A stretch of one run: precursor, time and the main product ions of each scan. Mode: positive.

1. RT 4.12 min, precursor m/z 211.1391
**top (60-100%)** 98.059	154.073
**high (25-60%)** 114.091	138.127	183.149
**mid (5-25%)** 99.062	112.026	127.086	137.070	153.066	155.079	155.153
**low (0-5%)** 96.079	110.058	125.070	126.078	139.131	184.153

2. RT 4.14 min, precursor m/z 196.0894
**top (60-100%)** 129.069	182.084
**high (25-60%)** 128.061	154.065	181.076
**mid (5-25%)** 122.082	123.090	149.107	155.070	156.080	183.087
**low (0-5%)** 98.059	107.058	117.057	121.075	130.070	135.093	141.057

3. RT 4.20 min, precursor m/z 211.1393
**top (60-100%)** 98.059	154.073
**high (25-60%)** 114.090	138.127	183.149
**mid (5-25%)** 112.026	127.086	137.070	153.066	155.078	155.154
**low (0-5%)** 99.062	110.059	113.070	125.070	126.078	139.131	184.152

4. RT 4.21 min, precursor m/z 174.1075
**top (60-100%)** 132.102
**mid (5-25%)** 104.049	117.057	118.064	128.049	128.062	128.107	132.045	133.105
**low (0-5%)** 103.052	118.038	130.062

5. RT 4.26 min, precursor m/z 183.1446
**top (60-100%)** 115.053
**mid (5-25%)** 116.056	140.049	141.056	142.065	168.069
**low (0-5%)** 128.061	135.091	154.064

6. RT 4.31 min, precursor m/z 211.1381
**top (60-100%)** 114.090
**high (25-60%)** 98.059	138.127	154.073	183.149
**mid (5-25%)** 110.059	115.094	127.086	139.131	153.066	155.154	166.122	194.117
**low (0-5%)** 96.079	112.025	137.070	139.086	155.078

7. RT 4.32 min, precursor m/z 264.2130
**top (60-100%)** 114.090
**high (25-60%)** 142.086
**mid (5-25%)** 115.094	150.129	185.164	202.191	213.160
**low (0-5%)** 100.075	143.089	196.133	214.163

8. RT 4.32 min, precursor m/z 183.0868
**top (60-100%)** 115.053
**mid (5-25%)** 116.056	140.049	141.057	142.064	168.068
**low (0-5%)** 154.064	167.061	181.076

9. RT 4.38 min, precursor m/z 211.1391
**top (60-100%)** 98.059	114.090	138.127
**high (25-60%)** 154.073	183.149
**mid (5-25%)** 99.062	110.059	115.094	127.086	139.130	153.065	155.154	166.123	194.118
**low (0-5%)** 96.080	125.070	137.070	184.152

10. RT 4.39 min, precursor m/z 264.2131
**top (60-100%)** 114.090
**high (25-60%)** 142.086	213.160
**mid (5-25%)** 115.094	150.129	185.165	202.191
**low (0-5%)** 143.089	196.133	214.164

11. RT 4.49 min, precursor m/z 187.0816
**top (60-100%)** 107.048	131.048
**mid (5-25%)** 103.053	111.054	115.054	117.056	118.064	119.047	120.080	128.049	130.065	132.054	132.081	142.065	159.091	160.076	169.076	185.070

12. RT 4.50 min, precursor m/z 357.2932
**top (60-100%)** 120.080	213.124
**high (25-60%)** 116.070
**mid (5-25%)** 98.059	103.053	121.082	126.054	214.127	217.134	245.128
**low (0-5%)** 98.095	110.070	124.085	128.106	138.091	156.102	201.125	218.137

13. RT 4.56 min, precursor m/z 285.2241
**top (60-100%)** 114.090
**high (25-60%)** 142.086	244.213
**mid (5-25%)** 115.094	141.113	185.165	213.160	227.186	245.216
**low (0-5%)** 131.128	143.089

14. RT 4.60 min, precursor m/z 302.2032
**top (60-100%)** 169.134	197.128
**high (25-60%)** 116.069
**mid (5-25%)** 126.090	131.048	131.117	144.102	154.085	170.136	174.055	183.092	184.138	198.131	213.122	296.197
**low (0-5%)** 98.058	100.075	114.090

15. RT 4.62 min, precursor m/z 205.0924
**top (60-100%)** 120.080
**high (25-60%)** 103.053
**mid (5-25%)** 115.054	117.056	118.064	121.084	130.064	132.081	143.072	144.080	146.059
**low (0-5%)** 104.057	131.048	142.064	170.059

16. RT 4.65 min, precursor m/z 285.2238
**top (60-100%)** 114.090	142.086	244.213
**high (25-60%)** 213.160
**mid (5-25%)** 115.094	131.128	141.113	143.089	185.165	227.186	245.216
**low (0-5%)** 100.074	144.081	156.112	214.163

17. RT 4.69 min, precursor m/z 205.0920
**top (60-100%)** 118.064
**high (25-60%)** 115.053	117.056	130.064	143.072	146.059
**mid (5-25%)** 103.054	120.080	132.080	142.066	144.080	170.060	188.070
**low (0-5%)** 119.067	145.084	147.064	155.059	159.092

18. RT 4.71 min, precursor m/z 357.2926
**top (60-100%)** 116.070	120.080	217.133
**high (25-60%)** 171.113	199.108	213.123	298.176
**mid (5-25%)** 121.082	169.133	197.128	218.136	245.129	263.139	280.164	296.197
**low (0-5%)** 117.073	155.080	170.059

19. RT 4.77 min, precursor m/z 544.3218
**top (60-100%)** 409.292	544.327
**high (25-60%)** 99.090	367.270	466.349
**mid (5-25%)** 126.102	128.106	141.113	181.145	212.176	213.123	215.132	294.228	368.273	410.295	449.323	467.352	500.336

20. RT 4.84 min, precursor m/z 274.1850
**top (60-100%)** 128.106	220.144
**high (25-60%)** 254.198	262.166
**mid (5-25%)** 98.082	124.086	126.101	129.109	140.100	151.086	156.101	167.154	195.149	203.118	212.176	221.147	245.140	255.201

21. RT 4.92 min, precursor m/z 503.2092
**top (60-100%)** 229.097
**high (25-60%)** 184.076
**mid (5-25%)** 116.069	130.064	183.092	185.079	188.071	213.123	230.100	257.092	283.145
**low (0-5%)** 199.107	328.166	390.181	503.214

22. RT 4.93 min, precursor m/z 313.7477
**top (60-100%)** 114.090	154.086
**high (25-60%)** 122.059	128.106	142.086	171.112	202.191	213.160	312.228
**mid (5-25%)** 116.070	120.080	143.121	150.129	185.165	196.133	212.107	254.197	269.702

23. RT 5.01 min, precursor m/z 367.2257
**top (60-100%)** 171.149
**high (25-60%)** 185.165	199.144	367.229
**mid (5-25%)** 112.087	116.070	159.091	172.153	191.103	213.160	345.195	345.698	363.806	364.743
**low (0-5%)** 100.111	128.106	200.147	356.224

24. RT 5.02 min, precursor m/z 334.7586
**top (60-100%)** 114.090	142.086
**high (25-60%)** 112.086	213.159	326.244
**mid (5-25%)** 95.059	115.093	116.069	143.089	150.129	185.165	189.041	189.074	196.133	220.167	225.170	227.175	255.170

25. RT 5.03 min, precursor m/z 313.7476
**top (60-100%)** 114.091	142.086
**high (25-60%)** 128.106	171.150	202.192	213.160	312.227
**mid (5-25%)** 115.094	116.070	143.121	146.060	185.165	196.133	199.144	212.107	227.175	254.198	271.156

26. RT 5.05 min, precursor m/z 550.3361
**top (60-100%)** 550.341
**mid (5-25%)** 213.124
**low (0-5%)** 116.070	171.150	196.133	199.145	213.160	220.146	274.091	326.244	341.768	439.330	442.759	451.270	455.293	541.834	547.370	548.372

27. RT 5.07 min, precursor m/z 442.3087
**top (60-100%)** 99.090	409.292	427.302	442.314
**high (25-60%)** 97.075	128.106	139.097	367.270
**mid (5-25%)** 100.075	141.113	142.097	156.103	157.108	195.149	212.176	269.186	410.295	428.305

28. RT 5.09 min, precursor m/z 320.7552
**top (60-100%)** 114.090	142.086	202.191	213.160	220.168
**high (25-60%)** 150.129	185.165	196.133	276.710
**mid (5-25%)** 143.089	164.127	197.137	203.194	214.163	227.175	277.211
**low (0-5%)** 115.093	255.171

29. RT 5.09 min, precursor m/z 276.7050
**top (60-100%)** 220.089
**high (25-60%)** 128.106	192.093	220.145
**mid (5-25%)** 100.111	110.070	114.090	140.099	150.129	201.101	203.084	203.116	205.101	213.161	235.110	245.141	254.196	262.166

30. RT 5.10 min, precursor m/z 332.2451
**top (60-100%)** 114.090	142.086
**high (25-60%)** 112.086	213.160	326.244
**mid (5-25%)** 95.059	115.094	143.089	185.165	196.133	220.167	225.171	227.176	244.213	255.171	312.228	327.247
**low (0-5%)** 276.710

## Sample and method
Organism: Photorhabdus or Xenorhabdus
Mass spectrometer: impact
Study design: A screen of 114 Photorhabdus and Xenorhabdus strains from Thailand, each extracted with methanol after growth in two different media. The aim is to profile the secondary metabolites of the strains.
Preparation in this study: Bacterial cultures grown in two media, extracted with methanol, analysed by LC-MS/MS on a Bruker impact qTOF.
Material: bacterial culture extract
Method: Bruker impact qTOF LC-MS/MS
Extract: methanol
Title: PhotoXeno Thai screen
MassIVE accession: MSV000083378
